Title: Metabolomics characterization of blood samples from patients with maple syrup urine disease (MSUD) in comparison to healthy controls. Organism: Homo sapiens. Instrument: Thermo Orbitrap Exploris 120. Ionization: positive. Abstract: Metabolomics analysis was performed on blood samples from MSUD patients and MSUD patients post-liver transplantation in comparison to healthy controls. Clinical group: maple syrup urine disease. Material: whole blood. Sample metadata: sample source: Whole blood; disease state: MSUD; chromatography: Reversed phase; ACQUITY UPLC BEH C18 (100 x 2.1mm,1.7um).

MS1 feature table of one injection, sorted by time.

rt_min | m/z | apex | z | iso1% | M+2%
1.93 | 818.4242 | 1.7e5 | - | - | -
1.93 | 462.2258 | 1.6e5 | - | - | -
1.93 | 162.1125 | 1.4e5 | - | - | -
1.93 | 453.1882 | 2.9e5 | - | - | -
1.93 | 506.2882 | 1.6e5 | - | - | -
1.93 | 524.2540 | 1.6e5 | - | - | -
1.93 | 112.5190 | 1.5e5 | - | - | -
1.93 | 498.2733 | 1.3e5 | - | - | -
1.93 | 425.1491 | 1.6e6 | 1 | 20 | 7
1.93 | 404.2197 | 1.2e6 | 1 | 31 | -
1.93 | 433.2543 | 7.6e5 | - | - | -
1.93 | 119.0138 | 4.7e5 | - | - | -
1.93 | 201.1849 | 1.9e5 | - | - | -
1.94 | 286.1437 | 4.5e5 | 1 | 19 | -
1.94 | 839.3537 | 3.6e5 | - | - | -
1.94 | 485.2649 | 2.6e5 | 2 | 45 | -
1.94 | 330.2639 | 1.9e5 | - | - | -
1.94 | 592.3073 | 1.9e5 | 2 | 57 | -
1.94 | 400.3057 | 1.6e5 | - | - | -
1.94 | 560.3175 | 1.5e5 | - | - | -
1.94 | 580.3149 | 1.2e5 | - | - | -
1.94 | 179.1066 | 8.1e5 | - | - | -
1.94 | 295.1904 | 4.7e5 | 1 | 21 | -
1.94 | 90.0084 | 2.4e5 | - | - | -
1.94 | 410.1785 | 2.2e5 | - | - | -
1.94 | 351.1932 | 2.2e5 | - | - | -
1.94 | 512.2174 | 2.0e5 | - | - | -
1.94 | 495.1908 | 1.8e5 | - | - | -
1.94 | 823.3800 | 1.7e5 | - | - | -
1.94 | 582.3302 | 1.5e5 | 2 | 50 | -
1.94 | 155.9934 | 1.4e5 | - | - | -
1.94 | 236.1677 | 1.3e5 | - | - | -
1.95 | 561.3253 | 3.9e5 | 2 | 63 | -
1.95 | 445.2466 | 3.2e5 | 1 | 26 | -
1.95 | 463.1645 | 2.7e5 | 1 | 35 | -
1.95 | 83.0605 | 2.4e5 | - | - | -
1.95 | 540.2488 | 3.9e5 | 1 | 27 | -
1.95 | 386.2902 | 2.4e5 | - | - | -
1.95 | 255.1955 | 2.0e5 | - | - | -
1.95 | 119.0858 | 1.8e5 | - | - | -
1.95 | 575.2766 | 1.7e5 | - | - | -
1.95 | 374.2901 | 1.6e5 | - | - | -
1.95 | 299.1489 | 1.5e5 | - | - | -
1.95 | 463.2787 | 1.5e5 | - | - | -
1.95 | 329.1496 | 1.4e5 | - | - | -
1.95 | 269.2111 | 1.4e5 | - | - | -
1.95 | 237.1849 | 1.3e5 | - | - | -
1.95 | 461.2511 | 1.2e5 | - | - | -
1.96 | 455.1657 | 1.5e6 | 1 | 30 | -
1.96 | 851.3984 | 6.2e5 | 1 | 51 | 13
1.96 | 500.2774 | 3.6e5 | - | - | -
1.96 | 368.4251 | 3.1e5 | - | - | -
1.96 | 295.1177 | 2.8e5 | - | - | -
1.96 | 809.5722 | 2.3e5 | - | - | -
1.96 | 300.2533 | 2.1e5 | - | - | -
1.96 | 788.5440 | 2.1e5 | - | - | -
1.96 | 442.1711 | 1.9e5 | 2 | 45 | -
1.96 | 570.3277 | 1.4e5 | - | - | -
1.96 | 475.2708 | 1.3e5 | - | - | -
1.96 | 650.4399 | 1.3e5 | - | - | -
1.96 | 459.2572 | 1.3e5 | - | - | -
1.96 | 867.3722 | 1.1e6 | 1 | 54 | 19
1.96 | 235.0690 | 7.4e5 | 2 | 29 | -
1.96 | 397.2009 | 2.9e5 | - | - | -
1.96 | 480.1909 | 2.6e5 | - | - | -
1.96 | 846.4419 | 2.3e5 | 1 | 72 | -
1.96 | 402.3215 | 1.3e5 | - | - | -
1.97 | 255.5823 | 1.2e6 | 2 | 31 | -
1.97 | 276.0955 | 4.4e5 | 1 | 19 | -
1.97 | 488.3008 | 3.8e5 | 1 | 28 | -
1.97 | 191.1430 | 3.5e5 | - | - | -
1.97 | 542.3236 | 2.5e5 | 1 | 50 | -
1.97 | 256.5823 | 1.8e5 | - | - | -
1.97 | 492.2730 | 1.7e5 | 2 | 72 | -
1.97 | 135.0806 | 4.0e5 | - | - | -
1.97 | 515.1363 | 3.4e5 | 1 | 52 | -
1.97 | 351.2529 | 1.4e5 | - | - | -
1.97 | 473.2647 | 1.7e6 | 1 | 33 | -
1.97 | 281.1383 | 8.7e5 | 1 | 18 | -
1.97 | 808.5687 | 4.7e5 | - | - | -
1.97 | 458.2538 | 4.5e5 | - | - | -
1.97 | 358.2952 | 2.1e5 | - | - | -
1.97 | 584.3097 | 2.0e5 | 2 | 66 | -
1.97 | 373.2948 | 2.0e5 | - | - | -
1.97 | 501.2807 | 1.7e5 | - | - | -
1.97 | 391.3057 | 1.7e5 | - | - | -
1.97 | 407.2194 | 1.6e5 | - | - | -
1.97 | 456.3322 | 1.6e5 | - | - | -
1.97 | 398.2900 | 1.5e5 | - | - | -
1.97 | 355.2845 | 1.2e5 | - | - | -
1.98 | 413.2876 | 2.8e5 | - | - | -
1.98 | 414.3213 | 2.5e5 | - | - | -
1.98 | 518.3238 | 2.3e5 | - | - | -
1.98 | 406.2436 | 1.7e5 | - | - | -
1.98 | 431.7480 | 1.7e5 | - | - | -
1.98 | 522.3555 | 1.3e5 | - | - | -
1.98 | 486.3430 | 1.3e5 | - | - | -
1.98 | 429.2610 | 2.3e5 | - | - | -
1.98 | 378.2124 | 1.3e5 | - | - | -
1.98 | 391.2455 | 1.3e5 | - | - | -
1.99 | 276.5972 | 1.4e5 | - | - | -
1.99 | 538.4833 | 1.4e5 | - | - | -
1.99 | 575.7784 | 1.4e5 | - | - | -
1.99 | 512.4677 | 1.2e5 | - | - | -
1.99 | 282.9104 | 5.0e5 | - | - | -
1.99 | 508.2223 | 2.7e5 | - | - | -
1.99 | 90.0083 | 1.7e5 | - | - | -
1.99 | 103.0505 | 1.5e5 | - | - | -
2.00 | 310.1619 | 2.2e5 | - | - | -
2.00 | 241.8838 | 1.4e5 | - | - | -
2.00 | 422.7429 | 1.3e5 | - | - | -
2.00 | 386.3265 | 1.3e5 | - | - | -
2.00 | 519.3280 | 1.2e5 | - | - | -
2.00 | 167.0703 | 5.9e5 | - | - | -
2.00 | 172.9563 | 2.7e5 | - | - | -
2.00 | 356.2796 | 1.8e5 | - | - | -
2.00 | 428.3372 | 1.5e5 | - | - | -
2.00 | 442.3165 | 1.2e5 | - | - | -
2.01 | 468.3086 | 1.1e6 | 1 | 27 | -
2.01 | 412.3059 | 3.3e5 | 1 | 33 | -
2.01 | 200.9724 | 2.1e5 | - | - | -
2.01 | 405.1593 | 1.8e5 | - | - | -
2.01 | 385.3464 | 1.5e5 | - | - | -
2.01 | 193.1223 | 1.4e5 | - | - | -
2.01 | 170.0964 | 1.3e5 | - | - | -
2.01 | 109.5243 | 1.3e5 | - | - | -
2.01 | 384.2745 | 2.3e5 | - | - | -
2.01 | 402.2382 | 1.5e5 | - | - | -
2.01 | 526.3766 | 1.4e5 | - | - | -
2.01 | 258.6179 | 1.3e5 | - | - | -
2.01 | 458.3477 | 1.3e5 | - | - | -
2.02 | 450.2173 | 5.9e5 | 1 | 21 | 38
2.02 | 369.1825 | 5.6e5 | 1 | 27 | -
2.02 | 130.5218 | 4.2e5 | - | - | -
2.02 | 90.5070 | 4.1e5 | - | - | -
2.02 | 299.2581 | 3.2e5 | - | - | -
2.02 | 405.2038 | 3.1e5 | - | - | -
2.02 | 791.5630 | 2.8e5 | - | - | -
2.02 | 88.5091 | 2.7e5 | - | - | -
2.02 | 389.2298 | 2.1e5 | - | - | -
2.02 | 422.1858 | 2.0e5 | - | - | -
2.02 | 370.2952 | 1.7e5 | - | - | -
2.02 | 314.2690 | 1.5e5 | - | - | -
2.02 | 414.2404 | 1.6e6 | 1 | 24 | -
2.02 | 369.3515 | 1.0e6 | - | - | -
2.02 | 526.2931 | 7.6e5 | 1 | 35 | -
2.02 | 97.5145 | 6.1e5 | - | - | -
2.02 | 386.2092 | 5.9e5 | 1 | 30 | -
2.02 | 110.5206 | 5.9e5 | - | - | -
2.02 | 406.7478 | 5.2e5 | 2 | 67 | -
2.02 | 195.9935 | 4.2e5 | - | - | -
2.02 | 183.9885 | 2.9e5 | - | - | -
2.02 | 391.1645 | 1.7e5 | - | - | -
2.02 | 568.3399 | 4.0e5 | 1 | 39 | -
2.02 | 432.7634 | 3.1e5 | - | - | -
2.02 | 407.1384 | 2.8e5 | 1 | 25 | -
2.02 | 281.2475 | 2.5e5 | - | - | -
2.02 | 120.0151 | 2.4e5 | - | - | -
2.02 | 152.9949 | 2.4e5 | - | - | -
2.02 | 443.1151 | 1.6e5 | - | - | -
2.02 | 412.2145 | 1.5e5 | - | - | -
2.02 | 290.6096 | 1.2e5 | - | - | -
2.02 | 139.9633 | 1.2e5 | - | - | -
2.03 | 159.9692 | 7.0e5 | - | - | -
2.03 | 205.0171 | 5.0e5 | - | - | -
2.03 | 90.0085 | 2.6e5 | - | - | -
2.03 | 267.0426 | 1.9e5 | - | - | -
2.03 | 112.5196 | 1.9e5 | - | - | -
2.03 | 68.9935 | 1.7e5 | - | - | -
2.03 | 830.5529 | 1.6e5 | - | - | -
2.03 | 287.8888 | 1.5e5 | - | - | -
2.03 | 131.0351 | 1.4e5 | - | - | -
2.03 | 328.9154 | 1.3e5 | - | - | -
2.03 | 416.2560 | 1.3e5 | - | - | -
2.03 | 132.5313 | 4.6e5 | - | - | -
2.03 | 399.7639 | 3.5e5 | - | - | -
2.03 | 382.2717 | 2.7e5 | - | - | -
2.03 | 132.0769 | 2.1e5 | - | - | -
2.03 | 372.3108 | 1.9e5 | - | - | -
2.03 | 427.2359 | 1.9e5 | - | - | -
2.03 | 291.1956 | 1.5e5 | - | - | -
2.03 | 410.2901 | 1.4e5 | - | - | -
2.03 | 274.6253 | 1.3e5 | - | - | -
2.04 | 131.5336 | 9.9e5 | - | - | -
2.04 | 223.9884 | 9.8e5 | - | - | -
2.04 | 510.3918 | 1.8e5 | - | - | -
2.04 | 114.0664 | 1.4e5 | - | - | -
2.04 | 329.2700 | 1.4e5 | - | - | -
2.04 | 834.5842 | 1.4e5 | - | - | -
2.04 | 344.2796 | 1.4e5 | - | - | -
2.04 | 328.2847 | 1.3e5 | - | - | -
2.04 | 356.3159 | 1.2e5 | - | - | -
2.04 | 130.5334 | 9.4e5 | - | - | -
2.04 | 209.1536 | 5.3e5 | 1 | 16 | -
2.04 | 111.5221 | 5.2e5 | - | - | -
2.04 | 441.1885 | 3.2e5 | 1 | 21 | -
2.04 | 423.1568 | 2.6e5 | - | - | -
2.04 | 112.5197 | 2.4e5 | - | - | -
2.04 | 418.7480 | 2.1e5 | - | - | -
2.04 | 163.9905 | 2.0e5 | - | - | -
2.04 | 433.2652 | 1.9e5 | - | - | -
2.05 | 109.0226 | 1.3e6 | - | - | -
2.05 | 494.3243 | 1.2e6 | 1 | 31 | -
2.05 | 278.6096 | 6.5e5 | 2 | 26 | -
2.05 | 139.9880 | 6.1e5 | - | - | -
2.05 | 582.2959 | 4.7e5 | - | - | -
2.05 | 180.9898 | 3.9e5 | - | - | -
2.05 | 370.3549 | 3.2e5 | - | - | -
2.05 | 138.9954 | 1.9e5 | - | - | -
2.05 | 279.2318 | 1.5e5 | - | - | -
2.05 | 419.7561 | 1.5e5 | - | - | -
2.05 | 414.2276 | 8.2e5 | 1 | 24 | -
2.05 | 435.1569 | 7.6e5 | 1 | 35 | -
2.05 | 540.2489 | 3.4e5 | 1 | 22 | -
2.05 | 524.2750 | 3.4e5 | 1 | 26 | -
2.05 | 566.3219 | 3.3e5 | 1 | 32 | -
2.05 | 455.2542 | 1.9e5 | - | - | -
2.05 | 430.2588 | 1.9e5 | - | - | -
2.05 | 548.2902 | 1.8e5 | - | - | -
2.05 | 532.2803 | 1.8e5 | - | - | -
2.05 | 263.1278 | 1.5e5 | - | - | -
2.05 | 251.1279 | 1.5e5 | - | - | -
2.05 | 440.2431 | 1.3e5 | - | - | -
2.05 | 822.5423 | 1.3e5 | - | - | -
2.06 | 297.2424 | 2.4e5 | - | - | -
2.06 | 299.6331 | 3.6e5 | 2 | 34 | -
2.06 | 143.9589 | 1.7e5 | - | - | -
2.06 | 207.0175 | 3.3e5 | - | - | -
2.06 | 342.3002 | 3.0e5 | - | - | -
2.06 | 828.5163 | 2.0e5 | 1 | 43 | -
2.06 | 583.2996 | 1.5e5 | - | - | -
2.06 | 419.1830 | 1.3e5 | - | - | -
2.07 | 287.6331 | 7.4e5 | 2 | 30 | -
2.07 | 528.3087 | 6.1e5 | 1 | 36 | -
2.07 | 235.1693 | 3.0e5 | - | - | -
2.07 | 602.4477 | 2.4e5 | 1 | 32 | -
2.07 | 141.9834 | 2.3e5 | - | - | -
2.07 | 370.3315 | 2.0e5 | - | - | -
2.07 | 209.0129 | 1.4e5 | - | - | -
2.08 | 104.1072 | 4.5e5 | - | - | -
2.08 | 384.2299 | 1.8e5 | - | - | -
2.08 | 570.3558 | 1.7e5 | - | - | -
2.08 | 646.4740 | 1.4e5 | - | - | -
2.09 | 558.2959 | 1.1e6 | 1 | 32 | -
2.09 | 267.1720 | 1.0e6 | 1 | 16 | -
2.09 | 542.3221 | 9.2e5 | 1 | 29 | -
2.09 | 426.3426 | 5.9e5 | 1 | 22 | -
2.09 | 478.2929 | 5.7e5 | 1 | 31 | -
2.09 | 790.5597 | 5.2e5 | - | - | -
2.09 | 312.2298 | 3.1e5 | - | - | -
2.09 | 558.4215 | 3.1e5 | 1 | 33 | -
2.09 | 140.9958 | 2.1e5 | - | - | -
2.09 | 381.1098 | 2.0e5 | - | - | -
2.09 | 812.5425 | 1.6e5 | - | - | -
2.09 | 470.3689 | 5.8e5 | 1 | 25 | -
2.09 | 514.3952 | 4.8e5 | 1 | 23 | -
2.09 | 382.3163 | 3.2e5 | 1 | 23 | -
2.09 | 388.2118 | 2.1e5 | - | - | -
2.09 | 219.1954 | 2.0e5 | - | - | -
2.09 | 365.1359 | 1.9e5 | - | - | -
2.09 | 338.2901 | 1.7e5 | - | - | -
2.09 | 387.2718 | 1.4e5 | - | - | -
2.09 | 447.2720 | 1.3e5 | - | - | -
2.09 | 814.5599 | 1.2e5 | - | - | -
2.09 | 277.2373 | 1.2e5 | - | - | -
2.10 | 334.2952 | 2.6e5 | - | - | -
2.10 | 342.2778 | 1.9e5 | - | - | -
2.10 | 322.2952 | 1.5e5 | - | - | -
2.10 | 454.3739 | 1.3e5 | - | - | -
2.10 | 306.2639 | 1.3e6 | 1 | 16 | -
2.10 | 90.0084 | 1.6e5 | - | - | -
2.10 | 289.2373 | 1.3e5 | - | - | -
2.10 | 300.2897 | 1.2e5 | - | - | -
2.12 | 437.2065 | 4.1e5 | 1 | 20 | -
2.12 | 482.3242 | 3.7e5 | - | - | -
2.12 | 449.3269 | 1.7e5 | 2 | 47 | -
2.12 | 493.3532 | 1.4e5 | - | - | -
2.12 | 444.3086 | 1.2e6 | 1 | 21 | -
2.12 | 421.2326 | 3.5e5 | 1 | 23 | -
2.12 | 457.3039 | 1.6e5 | - | - | -
2.13 | 282.2791 | 3.4e5 | 1 | 18 | -
2.13 | 279.1591 | 2.5e5 | 1 | 20 | -
2.13 | 546.3555 | 4.0e5 | 1 | 36 | -
2.13 | 406.2799 | 1.5e5 | - | - | -
2.13 | 837.6027 | 1.4e5 | - | - | -
2.14 | 179.1430 | 2.0e5 | - | - | -
2.14 | 139.1231 | 2.7e5 | - | - | -
2.14 | 206.9820 | 1.5e5 | - | - | -
2.15 | 101.0712 | 1.5e6 | - | - | -
2.15 | 616.4634 | 3.2e5 | 1 | 38 | -
2.16 | 572.4372 | 4.1e5 | 1 | 34 | -
2.16 | 321.1665 | 3.5e5 | 1 | 14 | -
2.16 | 660.4898 | 2.1e5 | 1 | 40 | -
2.16 | 528.4108 | 4.5e5 | 1 | 29 | -
2.16 | 836.5992 | 2.7e5 | - | - | -
2.17 | 484.3845 | 4.8e5 | 1 | 25 | -
2.17 | 440.3582 | 4.6e5 | 1 | 24 | -
2.17 | 336.3109 | 3.5e5 | 1 | 23 | -
2.18 | 308.2795 | 2.7e5 | 1 | 14 | -
2.18 | 313.2348 | 1.6e5 | - | - | -
2.18 | 401.2873 | 1.3e5 | - | - | -
2.18 | 396.3320 | 3.7e5 | 1 | 19 | -
2.18 | 816.5750 | 2.7e5 | - | - | -
2.18 | 335.2792 | 1.2e5 | - | - | -
2.19 | 448.2906 | 3.7e5 | - | - | -
2.19 | 291.2530 | 2.2e5 | - | - | -
2.19 | 522.3742 | 1.7e5 | - | - | -
2.19 | 425.2147 | 2.8e5 | 1 | 26 | -
2.19 | 530.3244 | 1.8e5 | - | - | -
2.19 | 544.3874 | 1.3e5 | 2 | 75 | -
2.20 | 352.3057 | 2.6e5 | 1 | 19 | -
2.20 | 500.8629 | 1.3e5 | - | - | -
2.20 | 478.3479 | 2.4e5 | 2 | 49 | -
2.21 | 500.3611 | 2.1e5 | - | - | -
2.21 | 858.5837 | 1.4e5 | - | - | -
2.21 | 456.3348 | 3.2e5 | 2 | 44 | -
2.21 | 434.3216 | 1.8e5 | 2 | 47 | -
2.21 | 614.4478 | 1.4e5 | 1 | 35 | -
2.22 | 610.3718 | 4.7e5 | 1 | 31 | -
2.22 | 191.0081 | 4.0e5 | - | - | -
2.22 | 526.3952 | 2.1e5 | 1 | 24 | -
2.22 | 762.5586 | 1.2e5 | - | - | -
2.22 | 570.4214 | 2.0e5 | 1 | 34 | -
2.22 | 530.3478 | 1.8e5 | 1 | 50 | -
2.22 | 161.0185 | 1.2e5 | - | - | -
2.24 | 502.3740 | 2.5e5 | 1 | 26 | -
2.24 | 458.3477 | 2.4e5 | 1 | 35 | -
2.24 | 718.5318 | 1.9e5 | 1 | 37 | -
2.24 | 590.4267 | 1.2e5 | - | - | -
2.24 | 442.3528 | 1.2e5 | - | - | -
2.25 | 630.4790 | 3.8e5 | 1 | 36 | -
2.25 | 659.2878 | 3.6e5 | 1 | 39 | -
2.25 | 674.5053 | 2.6e5 | 1 | 33 | -
2.25 | 689.5596 | 2.6e5 | 1 | 43 | -
2.25 | 463.1305 | 1.7e5 | 1 | 30 | -
2.25 | 546.4002 | 1.6e5 | 1 | 31 | -
2.25 | 710.3949 | 1.4e5 | - | - | -
2.25 | 429.3727 | 1.4e5 | 1 | 36 | -
2.25 | 486.3789 | 1.2e5 | - | - | -
2.25 | 542.4266 | 6.5e5 | 1 | 32 | -
2.25 | 637.3056 | 6.2e5 | 1 | 38 | -
2.25 | 586.4528 | 5.1e5 | 1 | 33 | -
2.25 | 695.3590 | 3.6e5 | 1 | 37 | -
2.25 | 406.3527 | 2.7e5 | 1 | 25 | -
2.25 | 675.2617 | 2.7e5 | 1 | 41 | -
2.25 | 499.4036 | 1.8e5 | - | - | -
2.25 | 414.3214 | 1.5e5 | - | - | -
2.25 | 75.8186 | 1.4e5 | - | - | -
2.25 | 175.0341 | 8.9e5 | 1 | 6 | -
2.25 | 378.3214 | 8.7e5 | 1 | 25 | -
2.26 | 498.4002 | 6.4e5 | - | - | -
2.27 | 576.3323 | 8.9e5 | 1 | 40 | 9
2.27 | 454.3739 | 4.7e5 | 1 | 24 | -
2.27 | 410.3476 | 3.1e5 | 1 | 25 | -
2.27 | 366.3213 | 2.6e5 | 1 | 19 | -
2.27 | 702.5631 | 2.7e5 | - | - | -
2.27 | 548.3009 | 2.6e5 | 1 | 36 | -
2.27 | 756.5541 | 2.5e5 | - | - | -
2.27 | 569.2302 | 2.0e5 | 1 | 37 | -
2.27 | 531.2742 | 1.5e5 | 1 | 38 | -
2.27 | 327.2506 | 1.5e5 | - | - | -
2.28 | 580.3613 | 1.9e5 | - | - | -
2.28 | 322.2952 | 1.8e5 | - | - | -
2.28 | 305.2686 | 1.8e5 | - | - | -
2.28 | 452.3372 | 1.4e5 | - | - | -
2.29 | 507.3690 | 2.2e5 | - | - | -
2.29 | 485.8575 | 1.5e5 | - | - | -
2.29 | 83.0605 | 6.6e5 | - | - | -
2.29 | 99.0555 | 5.7e5 | - | - | -
2.29 | 87.0918 | 5.2e5 | - | - | -
2.29 | 450.3215 | 5.0e5 | - | - | -
2.29 | 463.3428 | 3.4e5 | 2 | 44 | -
2.29 | 128.1184 | 3.1e5 | - | - | -
2.29 | 111.0919 | 2.6e5 | - | - | -
2.29 | 422.2900 | 1.5e5 | - | - | -
2.29 | 529.3822 | 1.4e5 | - | - | -
2.30 | 485.3560 | 2.6e5 | - | - | -
2.30 | 594.3769 | 1.1e6 | 1 | 35 | 7
2.30 | 507.8707 | 1.2e5 | - | - | -
2.31 | 522.3557 | 1.5e6 | 1 | 29 | -
2.31 | 544.3377 | 2.7e5 | - | - | -
2.31 | 776.5741 | 2.3e5 | 1 | 37 | -
2.31 | 441.3293 | 2.1e5 | 2 | 59 | -
2.31 | 616.3589 | 2.0e5 | 1 | 36 | -
2.31 | 406.7480 | 1.7e5 | - | - | -
2.31 | 820.5998 | 1.5e5 | 1 | 35 | -
2.31 | 451.3250 | 1.4e5 | - | - | -
2.31 | 118.5278 | 1.3e5 | - | - | -
2.31 | 688.5210 | 6.2e5 | 1 | 43 | -
2.31 | 732.5486 | 4.1e5 | 1 | 45 | -
2.32 | 139.9880 | 4.4e5 | - | - | -
2.32 | 159.9692 | 3.5e5 | - | - | -
2.32 | 141.9834 | 1.9e5 | - | - | -
2.32 | 111.5220 | 1.6e5 | - | - | -
2.32 | 130.5334 | 2.9e5 | - | - | -
2.32 | 195.9935 | 1.6e5 | - | - | -
2.33 | 89.5069 | 1.4e6 | - | - | -
2.33 | 154.9902 | 1.2e6 | - | - | -
2.33 | 113.9639 | 4.1e5 | - | - | -
2.33 | 140.9958 | 2.5e5 | - | - | -
